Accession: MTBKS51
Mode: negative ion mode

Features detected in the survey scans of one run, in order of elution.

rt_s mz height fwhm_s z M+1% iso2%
379 678.130 8.1e0 5 - - -
379 501.289 8.1e0 6 - - -
379 575.308 7.1e0 7 - - -
379 618.271 5.3e0 4 - - -
380 692.088 7.1e0 5 - - -
380 612.114 1.3e1 5 - - -
381 640.111 3.2e1 8 - - -
381 162.982 1.5e1 3 - - -
381 114.937 8.1e0 6 - - -
381 476.117 2.3e1 6 - - -
381 173.875 1.8e1 8 - - -
381 469.177 1.5e1 4 - - -
381 661.257 1.2e1 3 - - -
382 100.935 1.9e1 13 - - -
382 145.932 1.4e1 6 - - -
382 597.101 5.1e0 6 - - -
382 614.117 4.1e0 4 - - -
382 179.109 4.2e1 5 - - -
382 134.987 1.0e1 4 - - -
382 352.853 8.1e0 5 - - -
383 641.126 4.0e1 6 - - -
383 438.025 3.8e1 5 - - -
383 162.987 1.2e1 7 - - -
383 616.267 8.1e0 4 - - -
383 641.111 3.9e1 8 - - -
383 102.949 3.3e1 8 - - -
383 223.102 2.1e1 4 - - -
383 647.253 1.1e1 4 - - -
383 135.120 9.1e0 5 - - -
383 618.258 8.1e0 3 - - -
383 427.106 4.1e0 6 - - -
384 439.028 1.9e1 3 - - -
384 133.014 1.0e1 9 - - -
384 262.860 9.1e0 4 - - -
384 607.357 8.9e0 4 - - -
384 235.937 5.1e0 5 - - -
385 118.994 8.1e0 4 - - -
385 123.903 4.1e0 5 - - -
385 675.259 2.2e1 2 - - -
385 199.861 6.1e0 3 - - -
386 183.015 1.8e1 14 - - -
386 605.348 3.7e1 3 - - -
387 145.932 2.3e1 10 - - -
387 114.935 8.1e0 3 - - -
387 531.293 6.1e0 3 - - -
387 562.308 5.1e0 4 - - -
388 561.327 1.4e1 4 - - -
389 605.352 2.9e1 8 - - -
389 134.990 1.6e1 14 - - -
389 135.901 9.1e0 3 - - -
389 723.132 7.1e0 2 - - -
389 162.984 1.5e1 5 - - -
389 633.258 9.1e0 2 - - -
389 165.902 5.6e0 3 - - -
389 855.305 4.1e0 4 - - -
390 768.118 5.1e1 7 1 69 30
390 102.953 1.9e1 3 - - -
390 740.121 6.8e0 4 - - -
391 492.110 2.7e1 5 - - -
391 110.948 4.1e0 3 - - -
391 730.065 7.1e0 6 - - -
392 101.938 1.2e1 3 - - -
392 174.878 1.1e1 12 - - -
392 173.871 1.8e1 8 - - -
392 675.263 6.1e0 4 - - -
392 621.356 6.1e0 4 - - -
393 478.111 2.4e1 5 - - -
393 739.242 8.1e0 6 - - -
393 607.393 7.1e0 6 - - -
393 789.264 5.6e1 8 - - -
393 115.924 2.8e1 5 - - -
393 606.362 6.1e0 4 - - -
393 743.310 5.1e0 6 - - -
394 117.931 1.9e1 14 - - -
394 610.124 9.1e0 3 - - -
395 604.338 1.5e1 4 - - -
395 162.987 1.5e1 6 - - -
395 478.124 1.3e1 4 - - -
395 262.862 1.0e1 4 - - -
395 118.995 9.9e0 11 - - -
396 471.190 3.4e1 5 - - -
396 612.093 1.1e1 5 - - -
396 837.361 6.1e0 3 - - -
397 603.328 3.9e1 11 - - -
397 144.926 1.7e1 4 - - -
397 562.305 8.1e0 5 - - -
397 591.168 4.1e0 3 - - -
397 607.172 2.1e1 5 - - -
397 581.201 1.0e1 6 - - -
398 103.922 1.9e1 12 - - -
398 747.233 8.0e0 6 - - -
398 146.939 2.5e1 2 - - -
398 101.938 1.0e1 5 - - -
400 162.900 5.1e0 3 - - -
400 494.198 6.3e0 3 - - -
401 661.254 4.6e1 7 - - -
401 646.256 4.2e1 5 - - -
401 604.350 1.7e1 6 - - -
401 490.117 5.3e1 5 - - -
401 661.242 4.9e1 7 - - -
